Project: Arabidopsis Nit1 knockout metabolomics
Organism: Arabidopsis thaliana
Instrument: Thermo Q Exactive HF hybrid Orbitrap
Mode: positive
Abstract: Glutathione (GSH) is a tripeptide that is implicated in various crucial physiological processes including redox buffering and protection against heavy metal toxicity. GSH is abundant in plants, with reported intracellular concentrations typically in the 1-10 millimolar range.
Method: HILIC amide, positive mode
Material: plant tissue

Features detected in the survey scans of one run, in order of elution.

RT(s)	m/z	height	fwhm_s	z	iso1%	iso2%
3	88.0758	4.1e6	2	-	-	-
4	118.0654	1.7e6	4	-	-	-
6	61.0399	1.5e6	4	-	-	-
9	61.0399	1.5e6	2	-	-	-
11	88.0758	4.2e6	10	-	-	-
14	61.0399	1.4e6	2	-	-	-
15	130.0500	2.1e6	24	-	-	-
15	130.1591	1.8e6	42	-	-	-
19	61.0399	1.5e6	5	-	-	-
20	144.9823	3.0e6	10	-	-	-
20	88.0758	4.1e6	4	-	-	-
21	92.0370	1.2e6	1	-	-	-
24	61.0399	1.6e6	4	-	-	-
26	144.9823	2.9e6	4	-	-	-
27	88.0758	4.2e6	6	-	-	-
27	118.0652	1.9e6	6	-	-	-
30	88.0758	4.2e6	5	-	-	-
31	61.0399	1.5e6	5	-	-	-
31	146.9804	1.4e6	18	-	-	-
31	92.0370	1.1e6	3	1	9	-
32	146.0636	4.3e6	4	-	-	-
32	118.0652	1.8e6	2	-	-	-
33	118.0652	1.9e6	7	-	-	-
34	163.1330	2.4e6	13	-	-	-
34	61.0399	1.6e6	4	-	-	-
37	146.0635	4.5e6	13	-	-	-
37	144.9823	3.0e6	12	-	-	-
38	130.0500	1.7e6	6	-	-	-
38	88.0758	4.1e6	5	-	-	-
40	88.0758	4.1e6	3	-	-	-
42	61.0399	1.6e6	8	-	-	-
44	88.0758	4.0e6	2	-	-	-
46	61.0399	1.4e6	5	-	-	-
47	118.0654	1.9e6	1	-	-	-
48	130.0500	1.8e6	15	-	-	-
48	146.0635	4.2e6	4	-	-	-
48	130.1592	1.7e6	12	-	-	-
49	144.9823	3.0e6	6	-	-	-
50	118.0652	1.8e6	4	1	11	-
51	61.0399	1.4e6	2	-	-	-
51	610.1847	1.4e6	2	1	51	34
52	663.4543	5.8e6	2	1	42	10
52	680.4811	3.1e6	2	1	45	10
52	608.5254	2.0e6	2	1	40	-
52	610.5410	1.3e6	2	1	41	-
53	518.3694	1.4e6	2	1	25	-
53	61.0399	1.1e6	2	-	-	-
53	88.0758	3.9e6	3	-	-	-
53	149.0234	1.3e6	1	-	-	-
54	279.1594	7.3e6	2	1	17	-
54	205.0862	1.1e6	2	-	-	-
54	231.1593	1.3e6	2	-	-	-
55	227.2008	1.4e6	2	1	16	-
56	160.0759	4.1e6	2	1	11	-
56	340.2488	1.9e6	2	1	22	-
56	88.0758	3.9e6	4	-	-	-
56	130.0500	1.7e6	3	-	-	-
57	228.1961	7.9e6	2	1	15	-
57	244.1910	6.0e6	2	1	12	-
57	146.0636	4.2e6	9	-	-	-
57	338.3421	3.3e6	2	1	25	-
57	209.1539	1.5e6	3	1	13	-
57	424.2828	1.4e6	2	1	23	-
57	247.2271	7.7e6	2	1	13	-
57	187.1266	6.2e6	2	-	-	-
57	264.2537	5.4e6	2	1	12	-
57	208.1699	2.2e6	2	-	-	-
57	158.1541	5.1e6	2	1	10	-
57	144.9823	2.8e6	4	-	-	-
57	176.0708	2.5e6	2	-	-	-
57	118.0653	1.9e6	10	-	-	-
57	202.1440	1.4e6	2	1	10	-
57	192.1385	1.3e6	2	1	15	-
57	502.3169	1.2e6	2	1	35	-
58	153.1024	2.1e6	2	-	-	-
58	126.0915	1.1e6	2	-	-	-
58	217.1073	2.9e6	2	-	-	-
58	130.0653	2.9e6	2	1	10	-
58	332.2799	2.0e6	2	1	18	-
58	234.1339	1.4e6	2	1	10	-
58	183.0778	1.3e6	3	-	-	-
58	169.0861	1.1e6	2	-	-	-
59	144.9823	2.6e6	6	-	-	-
59	177.1487	2.1e6	2	-	-	-
59	205.0974	1.6e6	2	-	-	-
59	191.0817	2.1e6	2	-	-	-
59	130.0500	1.9e6	3	-	-	-
59	239.0916	1.3e6	2	-	-	-
59	422.3745	1.3e6	2	1	26	-
60	88.0758	3.8e6	4	-	-	-
60	201.0661	2.3e6	2	-	-	-
61	131.1068	5.9e6	2	1	7	-
61	73.0649	4.2e6	2	1	4	-
61	146.0635	4.1e6	12	-	-	-
61	554.5150	2.5e6	2	1	39	-
61	258.1339	2.3e6	2	1	14	-
61	225.9782	1.4e6	2	-	-	-
61	92.0370	1.3e6	4	-	-	-
61	107.0704	2.3e6	2	1	2	-
62	180.1596	4.4e6	2	1	7	-
62	467.1896	3.2e6	2	1	24	-
62	279.1563	2.3e6	2	1	16	9
62	272.0543	2.2e6	2	-	-	-
62	170.1000	1.5e6	2	-	-	-
62	256.0802	1.4e6	2	-	-	-
63	239.1281	2.5e6	2	-	-	-
63	214.1803	2.2e6	2	1	12	-
63	256.1545	1.6e6	2	1	16	-
63	89.0598	1.5e6	3	-	-	-
63	593.2765	1.2e6	1	-	-	-
63	146.0603	1.2e6	2	-	-	-
63	160.0759	1.1e6	2	-	-	-
63	166.1440	5.0e6	2	1	8	-
63	88.0758	3.7e6	2	-	-	-
63	183.1018	2.8e6	2	1	9	-
63	218.1390	1.8e6	2	-	-	-
63	176.0708	1.4e6	2	-	-	-
63	243.9956	1.2e6	2	-	-	-
64	200.1649	1.5e6	2	-	-	-
64	141.0547	1.4e6	2	-	-	-
64	172.0970	2.4e6	3	1	11	-
65	100.0758	9.7e6	8	-	-	-
65	240.0820	2.4e6	2	-	-	-
65	247.1841	2.1e6	2	-	-	-
65	224.1081	1.9e6	2	1	14	-
65	138.1279	1.8e6	2	-	-	-
65	251.1855	5.0e6	2	1	13	-
65	128.0529	3.5e6	2	-	-	-
65	118.0652	1.9e6	6	-	-	-
65	193.0505	1.2e6	2	-	-	-
65	237.1092	1.1e6	2	-	-	-
66	135.1017	2.5e6	2	-	-	-
66	205.0974	2.4e6	2	-	-	-
66	118.0686	2.1e6	2	-	-	-
66	182.0272	1.2e6	2	-	-	-
66	111.0918	1.1e6	4	-	-	-
67	355.0641	7.9e6	2	1	13	19
67	115.0406	7.2e6	2	-	-	-
67	179.0350	6.6e6	2	1	16	56
67	71.9904	5.1e6	1	-	-	-
67	223.0936	3.7e6	3	1	7	12
67	98.0602	1.9e6	2	-	-	-
67	200.0177	1.7e6	2	-	-	-
67	215.9916	1.7e6	3	-	-	-
67	197.0808	1.1e6	2	-	-	-
67	164.0200	5.3e6	2	1	8	7
67	607.2921	3.3e6	3	1	39	5
67	172.1333	3.2e6	3	-	-	-
67	105.0370	1.1e6	2	-	-	-
68	146.9804	1.4e6	8	-	-	-
68	570.5099	1.2e6	2	1	28	-
68	180.0690	5.1e6	2	1	5	-
68	80.0496	4.3e6	2	1	6	-
68	258.0112	1.4e6	1	-	-	-
68	124.0758	4.4e6	1	1	6	-
68	88.0758	4.2e6	5	-	-	-
68	92.0370	1.2e6	2	-	-	-
69	260.0590	1.8e6	2	1	10	-
69	282.0410	1.1e6	2	-	-	-
69	193.1437	4.4e6	2	1	8	-
69	130.0500	1.8e6	10	-	-	-
69	210.1703	1.2e6	2	-	-	-
69	89.0598	1.2e6	1	-	-	-
70	116.0707	5.9e6	2	1	6	-
70	138.1126	5.5e6	2	1	5	-
70	103.0755	2.5e6	2	-	-	-
70	216.1960	2.6e6	2	1	12	-
70	177.0946	1.3e6	3	-	-	-
71	124.0395	3.0e6	1	-	-	-
71	165.1123	1.4e6	2	-	-	-
71	244.1911	1.1e6	2	-	-	-
71	186.1127	2.5e6	2	1	12	-
71	205.1372	2.4e6	2	-	-	-
71	198.0351	2.1e6	2	-	-	-
71	96.0809	1.9e6	2	-	-	-
71	161.0788	1.8e6	2	-	-	-
71	154.1228	1.7e6	2	-	-	-
71	182.0612	1.1e6	2	-	-	-
72	88.0758	7.7e6	4	1	5	-
72	126.0915	4.8e6	2	-	-	-
72	130.0864	3.0e6	3	1	6	-
72	144.9823	2.9e6	8	-	-	-
72	179.0738	6.0e6	2	-	-	-
72	321.1667	4.9e6	2	-	-	-
72	123.1169	4.8e6	2	-	-	-
72	418.0815	4.7e6	2	1	19	-
72	102.1279	4.2e6	11	-	-	-
72	169.1224	2.8e6	1	-	-	-
72	107.0856	2.2e6	2	-	-	-
72	416.0658	2.0e6	2	-	-	-
72	130.1592	1.9e6	19	-	-	-
72	283.1519	1.6e6	1	-	-	-
72	299.1258	1.4e6	2	-	-	-
72	404.0657	1.2e6	2	-	-	-
72	151.1119	1.1e6	1	-	-	-
73	158.0964	1.5e6	2	-	-	-
73	184.0195	8.8e6	2	-	-	-
73	191.1214	5.4e6	3	1	10	-
73	61.0108	3.8e6	1	-	-	-
73	82.0651	2.4e6	2	-	-	-
73	117.0369	1.3e6	3	-	-	-
73	145.1195	1.3e6	2	-	-	-
73	221.0922	7.1e6	2	1	12	-
73	63.9982	2.3e6	3	-	-	-
73	85.0107	1.8e6	2	-	-	-
73	65.0059	1.7e6	2	-	-	-
73	81.0336	1.6e6	2	-	-	-
73	219.1050	1.5e6	2	-	-	-
73	143.9508	1.3e6	2	-	-	-
73	148.2227	1.2e6	2	-	-	-
74	147.0605	4.9e6	2	-	-	-
74	245.1319	1.9e6	2	-	-	-
74	146.5491	1.6e6	2	-	-	-
74	75.0264	1.4e6	2	-	-	-
74	149.0743	6.0e6	3	-	-	-
74	145.5802	1.7e6	2	-	-	-
75	210.0620	1.3e6	2	-	-	-
75	135.1016	4.6e6	2	-	-	-
75	175.0867	2.9e6	2	-	-	-
75	117.0911	2.0e6	2	-	-	-
75	157.0836	1.6e6	3	-	-	-
75	102.0550	1.3e6	3	-	-	-
76	205.0974	6.1e6	2	-	-	-
76	152.1283	5.0e6	2	-	-	-
76	98.0603	4.1e6	2	-	-	-
76	226.1803	8.0e6	2	1	13	-
76	792.5625	3.6e6	2	1	52	20
77	585.4518	2.6e6	2	1	42	-
77	149.0631	2.4e6	4	1	8	5
77	785.4604	2.0e6	2	1	53	21
77	769.4864	1.5e6	2	1	40	-
78	266.0704	1.2e6	2	-	-	-
78	115.0947	8.8e6	2	1	2	-
78	227.1756	2.7e6	2	-	-	-
78	118.0652	2.0e6	12	-	-	-
78	236.1139	1.7e6	2	-	-	-
78	104.0707	1.6e6	2	-	-	-
79	172.0969	1.9e6	3	1	10	-
79	142.0864	3.7e6	2	1	7	-
79	230.1754	3.3e6	2	1	11	-
79	212.1648	2.4e6	2	-	-	-
80	200.1283	6.0e6	2	-	-	-
80	144.9823	4.1e6	8	1	4	-
80	400.1243	8.1e6	2	1	18	-
80	102.0551	2.7e6	5	-	-	-
80	366.0768	1.2e6	2	-	-	-
81	250.0027	5.4e6	1	-	-	-
81	135.0475	2.5e6	2	-	-	-
81	198.1491	1.9e6	2	-	-	-
81	264.0297	1.7e6	2	-	-	-
81	237.0872	6.9e6	2	1	10	-
81	96.0445	6.5e6	1	-	-	-
81	160.0758	5.4e6	2	1	9	-
81	279.1197	4.9e6	1	-	-	-
81	142.1228	4.3e6	1	-	-	-
81	193.1260	3.5e6	2	-	-	-
81	224.0234	3.4e6	2	-	-	-
81	114.0551	2.7e6	2	-	-	-
81	209.0810	1.7e6	3	-	-	-
81	209.1386	1.7e6	1	-	-	-
81	124.1122	1.7e6	2	-	-	-
81	153.0911	1.5e6	2	-	-	-
81	165.1123	1.4e6	2	-	-	-
81	152.1071	1.3e6	2	-	-	-
81	203.1102	1.2e6	1	-	-	-
81	107.0856	1.2e6	2	-	-	-
81	216.1232	1.1e6	2	-	-	-
81	323.1240	9.8e6	2	-	-	-
81	97.0398	6.4e6	3	-	-	-
81	162.0407	5.8e6	2	1	18	-
81	180.0690	5.3e6	2	-	-	-
81	306.0975	5.2e6	1	-	-	-
81	251.0884	4.7e6	1	-	-	-
81	156.1021	4.6e6	2	-	-	-
81	178.0356	4.2e6	8	1	7	7
81	130.0652	3.0e6	2	-	-	-
81	137.0598	2.8e6	2	-	-	-
81	212.0233	2.7e6	2	-	-	-
81	321.1481	2.6e6	1	-	-	-
81	174.1126	2.6e6	2	-	-	-
81	252.0183	2.6e6	1	-	-	-
81	219.0766	2.2e6	2	1	10	-
81	333.1336	1.7e6	2	-	-	-
81	191.0851	1.5e6	2	-	-	-
81	128.1071	1.4e6	2	-	-	-
81	114.0373	1.1e6	2	-	-	-
81	236.0233	1.1e6	2	-	-	-
82	571.4727	6.1e6	2	1	42	-
82	610.2135	5.8e6	2	1	26	6
82	760.5130	5.3e6	2	-	-	-
82	130.0500	5.2e6	2	1	4	-
82	573.4885	4.2e6	2	1	40	-
82	762.5277	3.5e6	2	-	-	-
82	159.1129	3.0e6	2	-	-	-
82	266.0340	2.4e6	2	-	-	-
82	195.9921	2.4e6	2	-	-	-
82	194.0670	2.2e6	1	-	-	-
82	575.5039	2.1e6	2	-	-	-
82	549.4883	1.9e6	2	1	34	-
82	112.0394	1.7e6	1	-	-	-
82	593.1869	1.6e6	2	-	-	-
82	764.5431	1.6e6	2	-	-	-
82	303.1231	1.4e6	2	-	-	-
82	281.1421	1.1e6	2	-	-	-
82	335.1605	8.7e6	2	1	18	-
82	207.0654	5.8e6	2	1	12	-
82	86.0602	3.3e6	2	-	-	-
82	579.5353	2.4e6	2	-	-	-
82	229.0709	2.2e6	2	-	-	-
82	351.1079	1.5e6	2	-	-	-
82	264.1082	1.4e6	2	-	-	-
82	162.0585	1.3e6	2	-	-	-
82	365.1711	1.2e6	2	-	-	-
82	192.0769	1.2e6	2	-	-	-
83	354.0680	9.7e6	2	1	14	8
83	84.0445	8.6e6	1	-	-	-
83	256.1757	7.3e6	2	1	11	-
83	212.1495	3.6e6	2	-	-	-
83	182.0814	3.4e6	2	1	12	-
83	283.1754	2.5e6	2	-	-	-
83	374.1449	2.1e6	2	1	21	-
83	524.1769	1.8e6	2	-	-	-
83	164.0707	1.6e6	2	-	-	-
83	279.1377	7.7e6	2	1	11	3
83	432.2809	7.4e6	2	1	19	3
83	144.9823	5.8e6	5	-	-	-
83	149.0745	5.6e6	2	1	6	-
83	102.1279	5.4e6	38	-	-	-
83	332.3316	4.4e6	2	1	21	-
83	130.1592	2.7e6	8	1	9	-
83	261.1270	2.2e6	2	-	-	-
83	856.5245	1.6e6	2	1	53	-
83	341.2440	1.2e6	3	-	-	-
83	122.0966	1.1e6	14	-	-	-
83	834.5404	4.8e6	3	1	52	-
83	221.0923	4.0e6	2	1	13	-
83	164.0741	3.2e6	3	1	6	-
83	476.3072	3.2e6	2	1	22	5
83	258.0724	1.7e6	2	-	-	-
83	125.0711	1.2e6	3	-	-	-
84	304.3003	3.6e6	2	1	23	-
84	312.3629	1.3e6	2	1	22	-
84	191.0817	5.0e6	2	1	10	3
84	520.3334	2.7e6	3	1	21	5
84	130.0500	2.3e6	5	-	-	-
84	181.0973	1.8e6	2	-	-	-
85	168.1232	6.5e6	2	1	7	-
85	252.0184	6.4e6	2	1	7	14
85	89.0711	6.4e6	2	1	4	-
85	118.0652	2.0e6	4	-	-	-
85	188.0200	1.3e6	3	-	-	-
85	61.0399	1.2e6	5	-	-	-
85	89.0598	1.1e6	2	-	-	-
85	79.0213	6.4e6	1	1	4	8
85	194.0307	1.7e6	2	-	-	-
86	410.1307	1.9e6	3	1	21	7
86	146.0603	2.9e6	3	1	10	-
86	421.0171	1.2e6	2	1	16	53
86	241.9731	1.1e6	2	-	-	-
86	218.0073	1.1e6	2	-	-	-
88	118.0654	1.8e6	4	-	-	-
88	118.0864	1.8e6	3	1	5	-
88	79.0213	1.1e6	4	-	-	-
89	88.0758	4.3e6	17	-	-	-
89	163.1330	2.3e6	8	-	-	-
89	130.0500	1.7e6	5	-	-	-
90	146.0636	7.5e6	13	-	-	-
90	228.2689	3.6e6	3	1	13	-
90	633.2926	1.1e6	9	1	35	7
91	166.0357	3.0e6	3	1	4	8
93	191.0817	4.4e6	4	1	11	-
94	103.9556	4.5e6	2	-	-	-
94	121.9663	3.6e6	3	-	-	-
94	105.9538	2.0e6	3	-	-	-
94	123.9645	1.6e6	3	-	-	-
95	470.2027	1.2e6	4	1	23	-
95	61.0399	1.2e6	5	-	-	-
95	116.0708	3.5e6	3	1	6	48
97	104.0707	1.7e6	2	1	5	-
97	195.1230	1.4e6	7	1	9	-
97	214.2530	5.2e6	4	1	16	-
98	121.0398	1.6e6	2	-	-	-
98	151.0789	1.3e6	3	1	8	-
98	61.0399	1.1e6	5	-	-	-
99	130.0500	1.9e6	14	-	-	-
99	130.1592	1.7e6	5	-	-	-
99	170.1177	4.0e6	6	-	-	-
100	139.0504	3.8e6	8	1	6	-
100	163.1330	2.3e6	3	-	-	-
100	96.0445	1.3e6	2	1	6	-
101	121.0398	2.0e6	7	1	7	-
104	535.1817	6.3e6	8	1	28	6
104	808.3031	5.6e6	10	1	44	12
104	829.2324	1.5e6	18	1	46	18
104	813.2583	1.5e6	19	-	-	-
105	146.0635	5.6e6	4	-	-	-
105	206.1212	2.0e6	3	1	13	5
105	87.0554	2.6e6	3	1	4	-
105	118.0652	1.9e6	8	-	-	-
109	146.0636	5.3e6	2	-	-	-
